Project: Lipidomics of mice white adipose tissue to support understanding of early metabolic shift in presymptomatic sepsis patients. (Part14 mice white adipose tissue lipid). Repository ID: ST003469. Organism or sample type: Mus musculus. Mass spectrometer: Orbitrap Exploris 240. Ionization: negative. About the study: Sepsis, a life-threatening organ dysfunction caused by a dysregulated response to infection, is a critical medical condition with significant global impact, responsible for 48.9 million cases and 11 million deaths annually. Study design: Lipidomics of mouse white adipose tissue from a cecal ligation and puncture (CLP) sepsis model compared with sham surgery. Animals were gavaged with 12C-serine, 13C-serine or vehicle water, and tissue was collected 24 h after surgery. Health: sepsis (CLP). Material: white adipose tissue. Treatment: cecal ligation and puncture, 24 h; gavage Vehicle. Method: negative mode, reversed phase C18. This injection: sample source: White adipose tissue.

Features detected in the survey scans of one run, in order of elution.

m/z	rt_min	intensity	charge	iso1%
311.169	16.33	1.9e5	1	21
316.948	16.33	1.7e5	1	7
248.960	16.34	5.5e5	1	6
928.833	16.34	5.1e5	1	63
902.817	16.34	3.0e5	1	73
491.359	16.34	1.6e5	1	38
901.749	16.42	1.6e5	1	64
927.765	16.43	3.3e5	1	69
593.122	16.52	2.1e5	1	57
942.848	16.53	2.8e5	1	76
729.177	16.54	1.8e5	1	67
311.169	16.61	2.4e5	1	19
904.833	16.62	2.9e5	1	63
362.940	16.62	1.6e5	-	-
930.848	16.63	8.3e5	1	63
248.960	16.63	5.9e5	1	5
956.864	16.63	5.3e5	1	70
325.184	16.63	2.4e5	-	-
316.948	16.63	2.0e5	-	-
339.200	16.63	1.3e5	1	24
929.780	16.71	2.0e5	1	65
918.848	16.77	1.5e5	1	44
944.864	16.78	2.2e5	1	70
271.921	16.84	1.5e5	-	-
932.864	16.89	4.1e5	1	66
958.879	16.90	5.6e5	1	74
491.359	16.91	1.9e5	-	-
263.889	17.02	2.3e5	-	-
261.892	17.06	3.4e5	-	-
310.931	17.36	2.4e5	1	6
502.138	18.02	1.9e5	1	30
504.135	18.36	1.4e5	-	-
297.153	19.08	1.8e5	-	-
311.169	19.29	3.8e5	-	-
339.200	19.38	2.4e5	-	-
325.184	19.40	4.1e5	-	-
231.932	19.68	2.0e5	-	-
333.938	20.36	2.2e5	-	-
401.925	20.38	1.7e5	-	-
469.913	20.55	1.5e5	-	-
265.951	20.56	1.9e5	-	-
394.891	20.68	1.5e5	-	-
435.894	20.95	1.4e5	-	-
367.906	20.96	2.0e5	-	-
306.919	20.97	3.4e5	-	-
238.932	20.98	2.9e5	-	-
442.894	20.98	2.4e5	-	-
374.906	20.98	2.4e5	-	-
578.869	20.99	2.9e5	-	-
510.881	20.99	2.3e5	-	-
643.850	21.00	2.6e5	-	-
646.856	21.00	2.2e5	-	-
714.843	21.00	1.7e5	-	-
352.911	21.00	1.4e5	-	-
371.901	21.01	5.6e5	-	-
439.888	21.01	4.5e5	-	-
507.876	21.01	2.8e5	-	-
711.837	21.01	2.5e5	-	-
575.863	21.01	2.5e5	-	-
343.995	21.01	2.4e5	-	-
779.824	21.01	2.3e5	-	-
847.811	21.01	1.9e5	-	-
782.830	21.01	1.6e5	-	-
689.844	21.01	1.5e5	-	-
727.812	21.01	1.3e5	-	-
724.872	21.02	5.3e5	1	19
566.903	21.02	4.4e5	1	22
792.859	21.02	4.1e5	1	15
430.928	21.02	3.9e5	1	16
634.890	21.02	3.8e5	1	26
808.834	21.02	3.0e5	1	26
702.877	21.02	3.0e5	1	23
498.915	21.02	3.0e5	1	31
860.847	21.02	2.7e5	-	-
922.817	21.02	2.4e5	1	30
928.835	21.02	1.7e5	1	26
990.803	21.02	1.6e5	-	-
838.853	21.02	1.6e5	-	-
938.790	21.02	1.4e5	-	-
944.808	21.02	1.4e5	1	42
1012.797	21.02	1.3e5	-	-
656.885	21.04	6.8e5	1	12
604.871	21.04	4.9e5	-	-
650.867	21.04	4.4e5	1	17
536.884	21.04	4.2e5	-	-
718.854	21.04	3.9e5	1	20
740.846	21.04	3.6e5	-	-
672.859	21.04	3.6e5	-	-
468.896	21.04	3.0e5	-	-
203.087	21.04	2.9e5	-	-
770.865	21.04	2.3e5	1	43
854.829	21.04	2.2e5	1	29
876.820	21.04	2.1e5	1	43
802.816	21.04	1.8e5	1	40
598.854	21.04	1.7e5	-	-
400.909	21.04	1.7e5	-	-
870.803	21.04	1.5e5	1	40
756.821	21.04	1.3e5	-	-
294.953	21.05	8.5e5	1	16
202.079	21.05	8.3e5	1	10
